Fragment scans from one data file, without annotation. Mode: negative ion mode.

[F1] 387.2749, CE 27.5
{"m_z": [59.0125, 89.0234, 101.0229, 287.9752, 345.7561], "rel_int": [100, 7, 19, 5, 5]}

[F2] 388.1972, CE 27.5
{"m_z": [59.0123, 60.0309, 61.9870, 65.9975, 71.0126, 71.0680, 71.0713, 72.9916, 79.9560, 87.0071, 94.1296, 96.9588, 98.8676, 101.0230, 109.9628, 191.0559, 315.8081], "rel_int": [5, 2, 100, 2, 3, 3, 3, 4, 6, 2, 2, 4, 2, 3, 2, 2, 2]}

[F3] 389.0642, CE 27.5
{"m_z": [59.0125, 69.0332, 71.0125, 72.9919, 73.0280, 83.0119, 85.0280, 87.0072, 89.0232, 95.0126, 95.0490, 101.0231, 113.0232, 119.0338, 121.0282, 121.0648, 123.0438, 139.0031, 139.0749, 147.0447, 165.0545, 173.0177, 176.0105, 183.0652, 191.0341, 192.0382, 209.0447, 345.1181], "rel_int": [65, 72, 30, 5, 2, 2, 5, 5, 29, 3, 16, 14, 11, 11, 6, 30, 5, 5, 3, 2, 15, 3, 53, 8, 100, 5, 9, 13]}

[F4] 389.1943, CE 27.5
{"m_z": [59.0125, 71.0126, 93.0335, 107.0852, 121.1010, 123.0804, 125.0958, 135.0805, 137.0959, 141.0908, 171.1022, 199.0969, 207.0994, 209.0786, 217.0023, 222.0868, 245.1909, 254.0779, 261.1854, 282.0945, 283.1668, 289.1804, 301.1773, 307.1913, 308.1948, 311.1634, 329.1731, 330.1743], "rel_int": [26, 7, 4, 9, 4, 4, 9, 7, 9, 5, 5, 13, 15, 28, 3, 43, 11, 5, 5, 8, 4, 15, 7, 87, 7, 11, 100, 7]}

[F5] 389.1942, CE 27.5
{"m_z": [59.0125, 71.0124, 71.0488, 83.0490, 93.0333, 95.0487, 109.0647, 111.0439, 121.0648, 127.0756, 145.0645, 149.0598, 167.1071, 187.0756, 195.1379, 203.0698, 217.1201, 245.1901, 247.0954, 249.1097, 257.1144, 279.1210, 289.1807, 290.1849, 307.1913, 311.1643, 329.1715, 330.1749], "rel_int": [13, 3, 7, 3, 5, 3, 12, 14, 3, 3, 3, 9, 2, 3, 5, 2, 2, 4, 6, 4, 7, 2, 100, 10, 10, 6, 68, 7]}

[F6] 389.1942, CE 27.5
{"m_z": [59.0125, 71.0124, 83.0125, 95.0489, 96.9588, 97.0284, 108.0204, 109.0282, 121.0645, 123.0441, 123.0805, 151.1119, 191.1427, 203.0693, 205.0845, 209.1177, 231.0999, 245.1906, 260.1025, 261.1073, 289.1808, 290.1830, 307.1916, 320.1107, 329.1728, 330.1714, 345.2055, 389.1933], "rel_int": [16, 3, 7, 4, 2, 5, 3, 3, 3, 12, 3, 3, 4, 3, 3, 3, 5, 20, 100, 7, 59, 4, 9, 13, 39, 4, 3, 3]}

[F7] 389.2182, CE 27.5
{"m_z": [57.0332, 58.0047, 59.0125, 71.0125, 72.9917, 73.0283, 83.0127, 85.0282, 87.0073, 89.0231, 95.0125, 101.0232, 111.0808, 113.0233, 119.0338, 121.0649, 131.0335, 143.0341, 149.0450, 153.0910, 161.0445, 179.0555, 191.0555, 209.1543, 227.1648, 295.1100, 347.2433, 389.2186], "rel_int": [3, 4, 100, 62, 5, 4, 2, 13, 5, 77, 4, 32, 2, 24, 29, 2, 3, 5, 2, 13, 7, 9, 2, 9, 4, 2, 5, 18]}

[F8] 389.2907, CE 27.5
{"m_z": [59.0125, 66.0942, 78.9842, 79.9559, 80.9640, 94.9797, 169.1223, 225.0065, 255.2327, 299.0432, 375.1937], "rel_int": [100, 4, 4, 19, 29, 6, 15, 11, 13, 9, 5]}

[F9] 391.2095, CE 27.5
{"m_z": [59.0125, 61.9870, 71.0125, 99.9244, 107.0855, 115.9195, 139.1115, 165.0155, 193.0472, 193.0839, 217.0019, 222.0869, 223.0942, 236.1026, 237.1063, 245.1904, 254.0768, 262.1180, 282.0960, 283.0993, 291.1956, 296.1114, 309.2069, 310.2108, 313.1783, 331.1887, 332.1910, 349.1872], "rel_int": [42, 19, 28, 11, 5, 5, 5, 7, 6, 8, 8, 56, 30, 88, 6, 5, 8, 17, 57, 7, 13, 17, 79, 9, 49, 100, 9, 11]}

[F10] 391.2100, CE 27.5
{"m_z": [59.0125, 61.9870, 81.0334, 83.0125, 83.0490, 95.0489, 97.0647, 123.0805, 125.0959, 139.1120, 163.1118, 165.1274, 167.1069, 181.1227, 193.1591, 209.1175, 210.1212, 217.0022, 231.0997, 247.2058, 265.2160, 291.1964, 292.1996, 309.2068, 310.2094, 319.1876, 331.1896, 391.2107], "rel_int": [60, 4, 5, 14, 6, 4, 5, 4, 17, 9, 14, 21, 8, 5, 6, 97, 5, 14, 47, 13, 4, 100, 9, 81, 7, 6, 20, 14]}

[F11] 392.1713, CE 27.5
{"m_z": [59.0125, 71.0124, 84.0441, 85.0283, 101.0231, 102.0548, 108.0445, 109.0282, 110.0599, 125.0597, 128.0343, 136.0517, 139.0752, 146.0449, 151.0753, 163.0753, 165.0917, 191.0548, 201.1280, 203.1066, 204.1147, 219.1386, 230.0936, 245.1176, 263.1275, 348.1796, 374.1606, 392.1707], "rel_int": [24, 5, 5, 5, 4, 87, 5, 3, 6, 5, 32, 5, 4, 8, 8, 3, 4, 5, 11, 5, 10, 15, 4, 7, 5, 5, 13, 100]}

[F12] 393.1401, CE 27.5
{"m_z": [57.0331, 59.0125, 60.9917, 67.0176, 69.0333, 71.0125, 72.9918, 73.0281, 75.0074, 85.0282, 87.0074, 89.0232, 95.0126, 99.0075, 99.0803, 103.0025, 113.0232, 115.0024, 117.0179, 129.0182, 143.0703, 175.0238, 205.0706, 231.0506, 249.0612, 267.0706, 375.1292, 393.1399], "rel_int": [4, 20, 2, 2, 2, 20, 7, 2, 21, 23, 9, 7, 7, 14, 9, 2, 28, 2, 3, 2, 26, 3, 1, 5, 29, 5, 4, 100]}

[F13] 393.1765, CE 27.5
{"m_z": [55.0175, 58.0048, 59.0125, 71.0125, 72.9918, 73.0281, 75.0073, 83.0126, 85.0282, 87.0074, 89.0231, 90.0263, 95.0125, 99.0075, 101.0232, 113.0232, 119.0338, 125.0231, 131.0339, 135.0288, 136.9897, 143.0338, 149.0446, 161.0444, 179.0552, 191.0552, 261.1341, 275.0905], "rel_int": [2, 3, 90, 68, 4, 7, 2, 3, 12, 4, 100, 2, 2, 3, 37, 23, 24, 3, 19, 8, 2, 6, 32, 6, 16, 12, 4, 3]}

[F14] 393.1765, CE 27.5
{"m_z": [57.0333, 59.0125, 71.0126, 72.9919, 73.0282, 75.0075, 85.0282, 87.0074, 89.0232, 93.0334, 101.0231, 113.0232, 117.0184, 119.0340, 135.0291, 145.0396, 159.0440, 161.0451, 163.0601, 171.1017, 172.1052, 173.0446, 187.0757, 191.0551, 213.1128, 231.1029, 275.0926, 393.1708], "rel_int": [5, 100, 10, 2, 4, 2, 5, 4, 6, 2, 8, 5, 2, 3, 2, 5, 2, 2, 2, 58, 3, 2, 4, 7, 2, 2, 10, 3]}

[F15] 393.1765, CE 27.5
{"m_z": [58.0046, 59.0125, 71.0125, 72.9917, 73.0282, 83.0125, 85.0282, 87.0075, 89.0231, 101.0232, 103.0388, 113.0232, 115.0390, 119.0338, 131.0341, 142.0651, 143.0341, 145.0495, 159.0553, 161.0446, 163.0603, 169.0862, 179.0551, 188.0711, 191.0546, 205.0712, 273.1702, 393.1779], "rel_int": [6, 100, 75, 10, 33, 7, 23, 16, 69, 70, 19, 19, 8, 28, 15, 6, 16, 6, 5, 5, 45, 5, 9, 10, 9, 30, 10, 9]}

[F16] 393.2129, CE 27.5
{"m_z": [59.0125, 71.0125, 73.0281, 75.0074, 83.0490, 85.0282, 87.0074, 93.0332, 97.0644, 105.0335, 117.0181, 129.0909, 133.0283, 134.0363, 135.0293, 135.0438, 162.0308, 163.0390, 173.0450, 177.0180, 178.0269, 191.0551, 209.1176, 210.1201, 227.1282, 231.1022, 275.0922, 276.0946], "rel_int": [99, 7, 6, 4, 3, 6, 21, 7, 5, 5, 30, 5, 8, 20, 10, 15, 6, 3, 10, 5, 5, 29, 100, 6, 7, 12, 50, 4]}

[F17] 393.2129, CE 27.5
{"m_z": [59.0125, 70.9732, 71.0126, 73.0281, 75.0074, 85.0282, 87.0076, 93.0334, 97.0646, 101.0230, 109.0280, 117.0183, 119.0486, 133.0282, 134.0362, 135.0293, 135.0444, 162.0311, 163.0388, 173.0445, 179.0342, 191.0555, 209.1177, 210.1206, 227.1288, 231.1027, 275.0923, 337.0921], "rel_int": [100, 5, 9, 5, 5, 5, 18, 11, 7, 4, 3, 21, 4, 6, 13, 11, 18, 3, 4, 13, 3, 39, 98, 5, 6, 10, 31, 4]}

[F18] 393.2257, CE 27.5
{"m_z": [59.0125, 71.0125, 96.9586, 99.9245, 125.9926, 139.1121, 141.1271, 143.1064, 155.1070, 165.0158, 167.1066, 193.0476, 207.1003, 222.0869, 235.0951, 236.1024, 237.1061, 262.1189, 265.2167, 268.0928, 293.2123, 296.1112, 311.2224, 312.2255, 333.2043, 334.2080, 351.2014, 365.1812], "rel_int": [10, 13, 2, 1, 1, 3, 2, 2, 4, 3, 6, 5, 2, 2, 1, 100, 5, 2, 2, 2, 6, 5, 60, 5, 63, 5, 3, 3]}

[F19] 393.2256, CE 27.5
{"m_z": [57.0331, 59.0125, 99.9245, 113.0959, 127.1117, 129.0907, 139.1120, 165.1275, 171.1018, 181.1224, 185.1170, 193.0833, 197.1173, 199.1330, 201.1121, 207.0994, 211.1332, 215.1040, 219.0997, 233.1153, 251.1137, 293.1244, 293.2119, 311.2225, 312.2262, 315.1936, 333.2044, 377.1938], "rel_int": [3, 23, 4, 6, 2, 4, 12, 4, 17, 3, 3, 4, 6, 3, 4, 11, 11, 4, 14, 26, 5, 7, 10, 100, 9, 14, 23, 7]}

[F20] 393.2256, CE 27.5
{"m_z": [59.0125, 69.9790, 70.0123, 71.0490, 77.1007, 97.0283, 99.9245, 125.0957, 139.1116, 154.0987, 155.1069, 177.1278, 195.1382, 233.1157, 244.1076, 247.2056, 249.2215, 258.1233, 262.1185, 293.2122, 294.2156, 305.2036, 306.1989, 311.2226, 312.2258, 315.1939, 333.2042, 334.2072], "rel_int": [10, 1, 4, 2, 1, 1, 2, 1, 2, 4, 2, 4, 3, 3, 4, 1, 4, 4, 10, 59, 4, 2, 1, 85, 6, 12, 100, 9]}

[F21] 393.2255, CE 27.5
{"m_z": [59.0125, 61.9869, 97.0285, 97.0647, 99.0804, 99.9250, 113.0962, 125.0960, 139.1117, 165.1271, 167.1064, 171.1018, 193.0840, 207.0994, 211.1329, 215.1047, 219.0992, 233.1155, 248.1026, 249.2217, 293.2123, 294.2156, 311.2225, 312.2260, 315.1934, 333.2040, 334.2069, 377.1945], "rel_int": [21, 6, 2, 2, 2, 2, 6, 2, 29, 4, 2, 26, 13, 15, 3, 4, 2, 23, 2, 2, 29, 3, 100, 6, 4, 41, 4, 3]}

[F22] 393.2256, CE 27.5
{"m_z": [59.0125, 61.9870, 113.0961, 129.0910, 139.1117, 147.1167, 165.1275, 171.1019, 181.1223, 183.1378, 193.0841, 193.1217, 197.1176, 199.1330, 211.1332, 215.1049, 233.1154, 234.1188, 251.1132, 275.2012, 293.1241, 293.2119, 311.2227, 312.2261, 315.1940, 333.2050, 377.1930, 393.2234], "rel_int": [22, 6, 4, 2, 10, 3, 4, 10, 3, 2, 11, 4, 8, 4, 12, 6, 64, 3, 4, 2, 9, 14, 100, 8, 2, 7, 2, 15]}

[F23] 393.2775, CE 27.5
{"m_z": [86.0814, 125.8935, 212.8949, 328.2722, 330.9914], "rel_int": [70, 100, 76, 83, 70]}

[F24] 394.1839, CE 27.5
{"m_z": [61.9870, 262.1195, 291.1973, 309.2068, 394.1847], "rel_int": [100, 1, 2, 2, 5]}

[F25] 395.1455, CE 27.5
{"m_z": [55.0175, 57.0329, 58.0045, 59.0125, 71.0125, 72.9917, 73.0281, 83.0127, 85.0283, 87.0077, 89.0231, 95.0127, 99.0074, 101.0232, 113.0233, 119.0344, 119.0490, 145.0398, 164.8707, 173.0345, 174.0549, 191.0559, 197.0713, 215.0820, 233.0928, 395.1456], "rel_int": [1, 1, 1, 38, 24, 3, 1, 2, 5, 1, 20, 2, 1, 17, 9, 7, 9, 47, 1, 2, 1, 2, 1, 8, 2, 100]}

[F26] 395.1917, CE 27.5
{"m_z": [55.0176, 57.0332, 59.0125, 71.0125, 72.9918, 73.0281, 83.0125, 85.0282, 85.9996, 87.0073, 89.0232, 93.0333, 95.0127, 97.0283, 99.0075, 101.0232, 113.0233, 119.0338, 125.0231, 131.0339, 143.0340, 159.0294, 161.0446, 191.0551, 263.1497, 264.1530, 335.2067, 395.1920], "rel_int": [5, 4, 43, 43, 2, 22, 12, 26, 2, 3, 8, 2, 4, 2, 10, 48, 18, 2, 2, 2, 2, 4, 19, 4, 100, 6, 2, 35]}

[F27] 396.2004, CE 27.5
{"m_z": [61.9870, 293.2130, 311.2237, 396.1996], "rel_int": [100, 1, 2, 5]}

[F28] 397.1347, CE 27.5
{"m_z": [55.0174, 58.0046, 59.0125, 69.0333, 71.0125, 72.9915, 73.0281, 83.0126, 85.0281, 87.0076, 89.0231, 95.0126, 97.0282, 99.0074, 101.0232, 111.0441, 113.0232, 119.0339, 125.0235, 133.0496, 143.0341, 161.0445, 179.0546, 221.0661, 235.0817, 305.0864, 361.1126, 397.1345], "rel_int": [6, 5, 100, 7, 96, 10, 21, 13, 23, 20, 75, 6, 18, 7, 80, 4, 28, 26, 23, 5, 12, 13, 6, 5, 23, 4, 5, 75]}

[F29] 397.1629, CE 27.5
{"m_z": [51.0793, 59.0125, 69.0331, 71.0125, 72.9916, 73.0279, 83.0123, 85.0282, 87.0076, 89.0231, 93.0334, 96.9589, 101.0233, 113.0233, 119.0336, 120.9954, 133.0491, 135.0436, 173.0446, 191.0552, 199.1330, 201.1491, 361.1866, 362.1903, 382.1447], "rel_int": [2, 18, 3, 22, 2, 3, 2, 7, 4, 5, 6, 5, 10, 5, 3, 17, 2, 3, 3, 5, 14, 2, 100, 11, 2]}

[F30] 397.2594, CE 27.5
{"m_z": [59.0125, 71.0125, 85.0285, 89.0229, 102.9849, 113.0235, 120.9953, 121.0283, 134.0359, 167.0161, 173.0452, 178.0262, 191.0553], "rel_int": [100, 2, 1, 1, 1, 2, 8, 1, 3, 1, 1, 1, 3]}

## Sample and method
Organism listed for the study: Hydrangea macrophylla
Mass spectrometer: Q Exactive
Title: Reference metabolome of Hydrangea macrophylla, several tissues, redundant spectra removed
